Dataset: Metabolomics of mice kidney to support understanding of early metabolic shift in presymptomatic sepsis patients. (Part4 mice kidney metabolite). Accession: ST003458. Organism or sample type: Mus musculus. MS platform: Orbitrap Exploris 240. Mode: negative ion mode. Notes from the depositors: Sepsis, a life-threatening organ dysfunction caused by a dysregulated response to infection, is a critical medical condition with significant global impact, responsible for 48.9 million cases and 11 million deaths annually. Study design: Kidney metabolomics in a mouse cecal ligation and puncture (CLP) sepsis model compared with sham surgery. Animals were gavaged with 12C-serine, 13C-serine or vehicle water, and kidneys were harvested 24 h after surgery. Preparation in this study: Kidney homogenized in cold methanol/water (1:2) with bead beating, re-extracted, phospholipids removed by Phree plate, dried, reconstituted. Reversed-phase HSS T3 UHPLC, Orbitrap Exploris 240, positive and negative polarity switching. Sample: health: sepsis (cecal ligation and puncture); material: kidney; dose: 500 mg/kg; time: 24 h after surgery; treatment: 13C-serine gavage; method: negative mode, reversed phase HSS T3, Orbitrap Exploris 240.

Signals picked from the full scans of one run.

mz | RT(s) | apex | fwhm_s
475.243 | 323 | 2.0e6 | 3
455.156 | 323 | 1.3e6 | 3
533.172 | 323 | 1.2e6 | 3
188.093 | 323 | 4.8e6 | 3
190.100 | 323 | 2.5e6 | 3
335.065 | 323 | 9.2e5 | 3
292.167 | 324 | 1.2e6 | 3
236.060 | 324 | 7.5e5 | 3
283.068 | 325 | 2.6e6 | 3
144.067 | 326 | 3.9e6 | 3
146.073 | 326 | 1.9e6 | 3
265.119 | 326 | 1.4e6 | 3
279.099 | 328 | 1.9e6 | 3
340.128 | 330 | 1.4e6 | 3
418.145 | 330 | 9.4e5 | 3
161.046 | 331 | 1.1e6 | 3
317.045 | 331 | 8.9e5 | 4
272.125 | 331 | 8.2e5 | 3
172.122 | 331 | 3.5e6 | 3
444.168 | 331 | 2.5e6 | 3
490.174 | 331 | 1.5e6 | 3
617.298 | 331 | 1.1e6 | 3
352.101 | 331 | 9.0e5 | 3
241.083 | 332 | 1.4e6 | 3
355.076 | 332 | 1.3e6 | 3
277.060 | 332 | 1.2e6 | 3
287.089 | 332 | 8.3e5 | 3
375.188 | 333 | 3.7e6 | 3
436.118 | 333 | 1.1e6 | 3
452.228 | 334 | 1.9e6 | 3
366.131 | 334 | 9.2e5 | 3
186.077 | 335 | 7.4e6 | 3
164.072 | 335 | 3.7e6 | 3
188.084 | 335 | 3.6e6 | 3
231.932 | 335 | 3.4e6 | 3
187.942 | 335 | 2.7e6 | 6
428.068 | 335 | 2.1e6 | 4
68.996 | 335 | 1.9e6 | 39
474.073 | 335 | 9.0e5 | 4
593.147 | 335 | 8.5e5 | 3
247.112 | 335 | 4.1e6 | 3
279.109 | 335 | 2.6e6 | 3
521.287 | 337 | 8.0e5 | 3
235.926 | 337 | 8.4e5 | 12
686.348 | 339 | 1.9e6 | 3
201.125 | 339 | 1.2e6 | 3
293.114 | 339 | 2.3e6 | 3
246.992 | 340 | 7.9e5 | 5
279.135 | 341 | 2.5e6 | 3
217.119 | 341 | 5.3e6 | 3
230.103 | 341 | 8.5e5 | 5
411.165 | 342 | 3.3e6 | 3
489.182 | 342 | 2.4e6 | 3
375.188 | 342 | 1.0e6 | 3
438.184 | 342 | 1.0e6 | 3
246.098 | 343 | 1.9e6 | 3
316.188 | 343 | 4.0e6 | 3
541.263 | 343 | 2.1e6 | 3
430.181 | 343 | 1.0e6 | 3
441.176 | 343 | 9.6e5 | 3
332.183 | 343 | 7.4e5 | 3
131.035 | 345 | 2.3e6 | 3
244.130 | 345 | 1.7e6 | 3
232.119 | 347 | 1.4e6 | 3
593.311 | 347 | 4.2e6 | 3
230.997 | 347 | 3.7e6 | 5
306.992 | 347 | 9.9e5 | 4
218.103 | 348 | 4.3e7 | 3
437.214 | 348 | 2.4e7 | 3
112.986 | 348 | 7.3e6 | 10
332.096 | 348 | 6.1e6 | 4
258.146 | 348 | 3.3e6 | 3
88.040 | 348 | 2.0e6 | 2
490.126 | 348 | 1.6e6 | 3
202.079 | 348 | 7.8e5 | 4
235.109 | 349 | 3.0e6 | 3
382.101 | 349 | 1.0e6 | 3
247.112 | 349 | 8.5e5 | 3
187.109 | 351 | 1.9e6 | 3
358.198 | 351 | 1.1e6 | 3
221.093 | 351 | 2.5e6 | 3
201.124 | 352 | 1.7e7 | 3
595.358 | 352 | 1.8e6 | 3
512.213 | 352 | 1.2e6 | 3
346.047 | 352 | 1.1e6 | 3
403.256 | 352 | 7.8e5 | 2
231.135 | 353 | 6.4e6 | 3
338.149 | 353 | 7.7e5 | 3
172.991 | 357 | 1.3e7 | 3
229.156 | 357 | 9.0e6 | 3
459.319 | 357 | 8.9e5 | 3
374.078 | 357 | 7.9e5 | 3
259.130 | 359 | 6.8e6 | 3
187.061 | 360 | 3.4e6 | 3
868.413 | 360 | 1.0e6 | 3
143.071 | 360 | 8.4e5 | 3
330.204 | 360 | 8.2e5 | 3
245.114 | 361 | 3.5e6 | 3
227.104 | 361 | 2.9e6 | 3
230.997 | 362 | 3.6e6 | 3
227.997 | 362 | 2.1e6 | 3
300.193 | 362 | 7.9e5 | 4
371.230 | 362 | 7.4e5 | 3
129.056 | 363 | 1.6e6 | 4
319.097 | 363 | 8.1e5 | 3
293.151 | 364 | 2.3e6 | 3
233.097 | 364 | 2.1e6 | 3
430.231 | 364 | 8.5e5 | 3
467.263 | 364 | 9.9e6 | 3
251.104 | 364 | 5.5e6 | 3
278.115 | 365 | 2.8e6 | 3
582.290 | 366 | 2.6e6 | 3
202.109 | 366 | 9.8e5 | 3
330.203 | 366 | 2.4e7 | 3
444.196 | 366 | 2.5e6 | 3
628.848 | 366 | 2.5e6 | 3
661.415 | 366 | 2.0e6 | 2
302.172 | 366 | 9.2e5 | 3
229.156 | 367 | 1.9e7 | 5
459.319 | 367 | 2.3e6 | 3
292.130 | 367 | 8.9e5 | 3
560.367 | 367 | 7.8e5 | 2
288.157 | 368 | 4.1e6 | 3
221.093 | 368 | 8.4e5 | 3
261.128 | 368 | 4.9e6 | 3
156.067 | 368 | 4.7e6 | 3
158.073 | 368 | 2.7e6 | 3
233.103 | 368 | 2.2e6 | 5
346.162 | 368 | 1.5e6 | 3
188.093 | 369 | 7.8e6 | 3
190.100 | 369 | 3.7e6 | 3
116.035 | 369 | 1.2e6 | 3
875.420 | 369 | 1.0e6 | 3
555.279 | 369 | 7.8e5 | 3
260.104 | 369 | 7.4e5 | 3
293.151 | 370 | 2.7e6 | 3
300.193 | 370 | 1.4e6 | 3
203.082 | 370 | 1.1e6 | 3
418.256 | 370 | 1.1e6 | 3
248.060 | 370 | 2.8e6 | 3
575.305 | 370 | 7.8e5 | 3
190.054 | 371 | 2.0e6 | 3
235.109 | 372 | 6.6e6 | 3
117.056 | 372 | 9.2e5 | 3
501.236 | 372 | 7.5e5 | 3
265.119 | 372 | 1.7e7 | 3
129.056 | 372 | 4.1e6 | 3
531.246 | 372 | 1.7e6 | 3
189.077 | 372 | 1.2e6 | 3
379.112 | 372 | 8.3e5 | 3
272.162 | 373 | 1.6e6 | 3
691.817 | 373 | 1.3e6 | 3
158.082 | 374 | 3.3e6 | 3
160.089 | 374 | 1.7e6 | 3
308.099 | 374 | 1.2e6 | 3
641.400 | 374 | 7.9e5 | 3
242.049 | 374 | 1.3e6 | 3
261.128 | 375 | 4.5e6 | 3
322.141 | 375 | 2.6e6 | 3
600.300 | 375 | 8.9e5 | 3
302.172 | 375 | 7.9e5 | 3
293.114 | 376 | 3.9e6 | 3
389.204 | 376 | 1.4e6 | 3
651.339 | 376 | 1.0e6 | 3
220.065 | 376 | 9.6e5 | 3
425.181 | 376 | 3.2e6 | 3
503.197 | 376 | 2.5e6 | 3
452.200 | 376 | 1.2e6 | 3
759.890 | 376 | 7.5e5 | 3
145.051 | 377 | 2.7e6 | 3
401.204 | 378 | 2.5e6 | 3
279.099 | 378 | 9.4e5 | 3
346.162 | 378 | 7.5e5 | 3
748.359 | 378 | 2.6e6 | 3
273.146 | 378 | 1.5e6 | 3
158.082 | 379 | 7.1e6 | 3
160.089 | 379 | 4.3e6 | 3
778.927 | 379 | 9.5e5 | 3
229.156 | 380 | 6.0e7 | 3
459.319 | 380 | 1.1e7 | 3
366.214 | 380 | 2.6e6 | 3
388.245 | 380 | 1.9e6 | 3
558.236 | 380 | 1.1e6 | 3
374.078 | 380 | 1.1e6 | 3
390.252 | 380 | 9.4e5 | 3
742.393 | 380 | 7.7e5 | 3
378.203 | 380 | 2.3e6 | 3
68.996 | 380 | 1.7e6 | 75
458.298 | 380 | 1.0e6 | 3
293.151 | 380 | 7.4e5 | 3
676.325 | 381 | 9.3e5 | 3
228.088 | 381 | 8.9e5 | 3
272.060 | 381 | 7.7e5 | 3
458.226 | 382 | 7.9e6 | 3
572.219 | 382 | 9.3e5 | 3
653.327 | 382 | 9.2e5 | 3
260.150 | 382 | 8.4e5 | 3
636.306 | 382 | 7.5e5 | 3
263.140 | 383 | 3.6e6 | 3
517.255 | 383 | 1.3e6 | 3
595.271 | 383 | 1.1e6 | 3
481.278 | 383 | 8.0e5 | 3
364.188 | 383 | 4.8e6 | 3
402.178 | 383 | 1.9e6 | 3
948.954 | 383 | 1.5e6 | 3
444.196 | 384 | 1.4e6 | 3
376.209 | 384 | 9.4e5 | 3
330.204 | 384 | 8.4e5 | 3
619.274 | 385 | 1.2e6 | 3
627.803 | 385 | 9.8e5 | 3
913.436 | 385 | 8.4e5 | 3
685.320 | 385 | 7.8e5 | 3
261.128 | 385 | 2.4e6 | 3
647.327 | 385 | 1.7e6 | 3
300.193 | 385 | 1.5e6 | 3
699.405 | 385 | 8.0e5 | 3
175.061 | 386 | 2.0e6 | 3
178.051 | 387 | 4.9e6 | 3
180.058 | 387 | 2.0e6 | 3
214.109 | 387 | 8.7e5 | 3
508.291 | 387 | 8.3e5 | 3
232.119 | 387 | 9.5e6 | 3
146.082 | 387 | 4.8e6 | 3
293.151 | 387 | 4.0e6 | 3
765.932 | 387 | 2.5e6 | 3
246.992 | 388 | 7.6e5 | 3
258.135 | 388 | 7.6e5 | 5
390.134 | 389 | 7.9e5 | 3
848.417 | 389 | 7.5e5 | 3
243.171 | 389 | 8.3e6 | 3
332.165 | 389 | 2.0e6 | 3
401.240 | 389 | 8.5e5 | 3
505.307 | 390 | 8.8e5 | 3
261.128 | 391 | 7.0e6 | 3
456.294 | 391 | 4.6e6 | 3
523.263 | 391 | 9.3e5 | 2
614.316 | 391 | 8.8e6 | 3
230.997 | 391 | 3.0e6 | 3
525.276 | 391 | 1.8e6 | 3
294.102 | 391 | 8.0e5 | 3
263.140 | 392 | 1.6e7 | 3
527.288 | 392 | 3.0e6 | 3
816.426 | 392 | 1.8e6 | 3
203.092 | 392 | 7.8e5 | 3
465.200 | 392 | 7.4e5 | 3
655.415 | 393 | 1.9e6 | 3
295.112 | 393 | 1.8e6 | 3
358.198 | 393 | 9.7e5 | 3
188.093 | 393 | 8.0e5 | 3
785.898 | 393 | 3.3e6 | 3
634.811 | 393 | 2.3e6 | 3
319.140 | 393 | 2.2e6 | 3
385.246 | 393 | 1.3e6 | 5
343.198 | 394 | 1.5e6 | 3
330.204 | 395 | 6.9e6 | 3
444.196 | 395 | 1.9e6 | 3
302.151 | 395 | 1.3e6 | 3
327.135 | 395 | 1.9e6 | 3
187.007 | 395 | 1.8e6 | 3
574.382 | 395 | 1.6e6 | 3
316.188 | 395 | 1.3e6 | 3
654.335 | 395 | 1.2e6 | 3
729.383 | 395 | 9.1e5 | 3
599.197 | 395 | 8.2e5 | 3
243.171 | 396 | 3.2e7 | 3
487.350 | 396 | 9.7e6 | 3
375.171 | 396 | 3.2e6 | 3
388.094 | 396 | 8.5e5 | 3
645.811 | 396 | 7.9e5 | 3
601.393 | 396 | 7.7e5 | 3
588.398 | 397 | 6.2e6 | 3
660.373 | 397 | 4.0e6 | 3
300.193 | 397 | 2.9e6 | 3
458.212 | 397 | 1.7e6 | 3
390.225 | 397 | 1.6e6 | 3
380.196 | 397 | 1.5e6 | 3
544.372 | 397 | 1.3e6 | 3
344.219 | 397 | 8.9e5 | 3
202.079 | 397 | 8.4e5 | 9
286.177 | 397 | 8.1e5 | 3
530.187 | 397 | 4.7e6 | 3
399.273 | 397 | 3.8e6 | 3
371.266 | 397 | 3.5e6 | 3
479.190 | 397 | 2.9e6 | 3
462.200 | 397 | 2.9e6 | 3
452.171 | 397 | 2.3e6 | 3
416.194 | 397 | 2.1e6 | 3
475.177 | 397 | 1.5e6 | 3
714.880 | 397 | 9.4e5 | 3
203.092 | 398 | 4.8e6 | 3
609.268 | 398 | 2.2e6 | 3
792.906 | 398 | 1.5e6 | 3
157.087 | 398 | 1.4e6 | 3
611.275 | 398 | 1.1e6 | 3
333.113 | 398 | 1.1e6 | 3
537.293 | 398 | 1.0e6 | 3
436.245 | 398 | 8.6e5 | 3
189.113 | 398 | 8.1e5 | 3
192.067 | 399 | 1.9e7 | 3
194.073 | 399 | 8.4e6 | 3
259.130 | 399 | 2.0e6 | 3
74.025 | 399 | 1.8e6 | 3
385.141 | 399 | 1.4e6 | 3
387.147 | 399 | 1.3e6 | 3
76.031 | 399 | 1.3e6 | 3
705.408 | 399 | 9.9e5 | 3
862.504 | 399 | 8.1e5 | 3
159.066 | 399 | 1.3e6 | 3
514.325 | 400 | 2.2e6 | 3
316.188 | 400 | 1.9e6 | 3
404.193 | 400 | 1.2e6 | 3
905.881 | 400 | 8.1e5 | 3
279.084 | 400 | 7.5e5 | 3
373.188 | 400 | 2.8e6 | 3
328.224 | 400 | 2.4e6 | 3
572.403 | 400 | 1.2e6 | 2
435.225 | 400 | 7.6e5 | 3
588.398 | 401 | 1.3e6 | 3
558.388 | 401 | 7.4e5 | 3
243.171 | 402 | 5.1e7 | 3
487.350 | 402 | 1.6e7 | 3
170.082 | 402 | 1.6e6 | 3
388.094 | 402 | 1.2e6 | 3
570.221 | 402 | 1.2e6 | 3
295.112 | 402 | 7.5e6 | 3
330.204 | 402 | 5.0e6 | 3
574.383 | 402 | 2.2e6 | 3
539.291 | 402 | 2.1e6 | 3
689.446 | 402 | 1.3e6 | 3
364.188 | 402 | 1.1e6 | 3
481.244 | 402 | 8.4e5 | 3
444.196 | 402 | 7.6e5 | 3
559.260 | 402 | 7.6e5 | 3
273.146 | 404 | 9.2e5 | 3
405.251 | 404 | 1.6e6 | 3
121.029 | 404 | 1.2e6 | 3
316.167 | 404 | 1.2e6 | 3
404.192 | 404 | 1.0e6 | 3
526.281 | 405 | 8.0e5 | 3
604.297 | 405 | 7.5e5 | 3
215.093 | 406 | 2.5e6 | 3
243.135 | 406 | 1.1e6 | 3
277.156 | 406 | 1.1e7 | 3
399.261 | 406 | 2.0e6 | 5
555.319 | 406 | 1.7e6 | 3
611.319 | 406 | 1.2e6 | 3
447.148 | 406 | 1.1e6 | 3
379.161 | 406 | 1.1e6 | 3
415.220 | 407 | 1.0e6 | 3
360.193 | 407 | 9.6e5 | 3
677.425 | 407 | 8.4e5 | 3
762.396 | 408 | 1.2e6 | 3
513.254 | 408 | 2.4e6 | 3
728.493 | 408 | 2.3e6 | 3
435.239 | 408 | 1.6e6 | 3
445.267 | 408 | 1.5e6 | 3
314.172 | 408 | 1.1e6 | 3
462.257 | 408 | 8.4e5 | 3
328.224 | 409 | 1.7e7 | 3
657.456 | 409 | 9.5e6 | 3
442.217 | 409 | 4.1e6 | 3
645.399 | 409 | 2.8e6 | 3
364.201 | 409 | 1.7e6 | 3
483.240 | 409 | 1.0e6 | 3
391.220 | 409 | 9.1e5 | 3
316.167 | 410 | 5.2e6 | 3
516.268 | 410 | 1.1e6 | 3
748.861 | 410 | 9.1e5 | 3
499.289 | 410 | 7.8e5 | 3
606.388 | 410 | 3.5e6 | 3
171.103 | 410 | 3.2e6 | 4
314.209 | 410 | 1.3e6 | 3
277.156 | 411 | 2.4e7 | 4
555.319 | 411 | 8.3e6 | 3
663.409 | 411 | 9.7e5 | 3
186.114 | 411 | 8.7e5 | 3
422.078 | 411 | 8.7e5 | 4
592.372 | 411 | 7.9e5 | 3
474.239 | 412 | 2.6e6 | 3
217.108 | 413 | 1.4e7 | 3
584.237 | 413 | 2.5e6 | 3
443.251 | 413 | 1.1e6 | 3
401.241 | 414 | 1.0e6 | 6
357.214 | 414 | 8.8e5 | 3
314.209 | 415 | 1.2e6 | 3
330.204 | 415 | 1.0e6 | 3
454.267 | 415 | 9.3e5 | 3
311.140 | 416 | 2.8e6 | 3
600.290 | 416 | 1.8e6 | 3
617.314 | 416 | 1.1e6 | 3
300.193 | 416 | 8.5e5 | 3
316.167 | 416 | 2.5e6 | 3
348.193 | 416 | 9.2e5 | 3
827.882 | 417 | 1.4e6 | 3
433.246 | 417 | 1.2e6 | 3
792.363 | 418 | 2.9e6 | 3
202.108 | 418 | 1.1e6 | 3
616.310 | 418 | 9.2e5 | 3
459.282 | 419 | 9.8e6 | 3
527.270 | 419 | 9.2e6 | 3
